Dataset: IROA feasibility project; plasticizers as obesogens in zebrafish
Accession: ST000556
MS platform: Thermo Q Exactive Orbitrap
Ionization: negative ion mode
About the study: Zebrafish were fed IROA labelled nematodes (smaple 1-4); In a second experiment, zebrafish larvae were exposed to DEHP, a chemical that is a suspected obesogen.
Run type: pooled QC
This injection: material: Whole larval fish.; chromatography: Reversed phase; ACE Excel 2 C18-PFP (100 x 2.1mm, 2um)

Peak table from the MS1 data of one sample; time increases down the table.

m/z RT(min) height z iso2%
409.985 0.75 2.0e5 - -
227.984 0.75 2.0e5 - -
335.023 0.75 1.8e5 - -
219.978 0.75 1.6e5 - -
247.040 0.75 1.4e5 - -
285.941 0.75 1.3e5 - -
511.128 0.75 1.3e5 - -
381.110 0.75 1.3e5 - -
293.031 0.75 1.2e5 - -
138.971 0.75 1.2e5 - -
209.030 0.75 1.2e5 - -
84.009 0.75 1.1e5 - -
368.002 0.75 9.1e4 - -
175.017 0.75 7.9e4 - -
265.036 0.75 7.9e4 - -
265.073 0.75 4.9e5 - -
288.053 0.75 3.3e5 - -
114.984 0.75 2.7e5 - -
321.044 0.75 2.3e5 - -
352.093 0.75 2.1e5 - -
102.056 0.75 2.1e5 - -
263.022 0.75 2.0e5 - -
262.073 0.75 1.9e5 - -
407.990 0.75 1.8e5 - -
337.061 0.75 1.4e5 - -
113.988 0.75 1.3e5 - -
313.042 0.75 1.2e5 - -
250.093 0.75 1.0e5 - -
321.063 0.75 9.6e4 - -
397.116 0.75 8.2e4 - -
280.005 0.75 7.9e4 - -
287.057 0.75 7.7e4 - -
204.980 0.76 5.2e5 - -
90.992 0.76 2.9e5 - -
175.072 0.76 2.0e5 - -
264.077 0.76 1.4e5 - -
94.980 0.76 1.3e5 - -
307.047 0.76 1.1e5 - -
247.027 0.76 1.0e5 - -
162.920 0.76 9.3e4 - -
177.980 0.76 8.9e4 - -
299.918 0.76 8.6e4 - -
171.041 0.76 8.0e4 - -
359.044 0.76 7.6e4 - -
161.026 0.76 7.4e4 - -
206.902 0.76 7.1e4 - -
461.107 0.76 6.6e4 - -
163.025 0.76 5.5e5 - -
117.019 0.76 4.6e5 - -
75.008 0.76 4.1e5 - -
185.022 0.76 3.5e5 - -
257.054 0.76 2.4e5 - -
309.064 0.76 2.3e5 - -
199.969 0.76 2.2e5 - -
163.006 0.76 1.5e5 - -
138.023 0.76 1.4e5 - -
187.019 0.76 1.2e5 - -
243.054 0.76 7.0e4 - -
549.174 0.76 6.9e4 - -
278.057 0.76 5.4e5 - -
119.947 0.76 4.0e5 - -
232.014 0.76 3.0e5 - -
188.024 0.76 2.8e5 - -
258.023 0.76 2.3e5 - -
307.115 0.76 2.1e5 - -
290.006 0.76 1.9e5 - -
89.075 0.76 1.7e5 - -
403.147 0.76 1.4e5 - -
171.006 0.76 1.2e5 - -
74.961 0.76 9.5e4 - -
157.062 0.76 8.7e4 - -
347.963 0.76 8.3e4 - -
244.027 0.76 7.3e4 - -
212.063 0.77 4.1e5 - -
234.044 0.77 2.9e5 - -
258.056 0.77 2.6e5 - -
235.062 0.77 2.3e5 - -
319.090 0.77 1.5e5 - -
168.027 0.77 1.4e5 - -
489.151 0.77 1.4e5 - -
121.944 0.77 1.4e5 - -
139.985 0.77 9.7e4 - -
248.021 0.77 9.6e4 - -
166.018 0.77 7.4e4 - -
202.012 0.77 6.6e4 - -
71.013 0.77 2.9e5 - -
315.093 0.77 2.5e5 1 -
200.016 0.77 1.7e5 - -
88.899 0.77 1.2e5 - -
283.078 0.77 1.1e5 - -
237.084 0.77 9.9e4 - -
167.056 0.77 8.2e4 - -
305.979 0.77 7.0e4 - -
146.966 0.77 6.7e4 - -
216.939 0.77 2.2e5 - -
377.086 0.77 2.1e5 1 27
344.101 0.77 1.8e5 1 -
286.065 0.77 1.5e5 - -
87.008 0.77 1.4e5 - -
205.083 0.77 1.1e5 - -
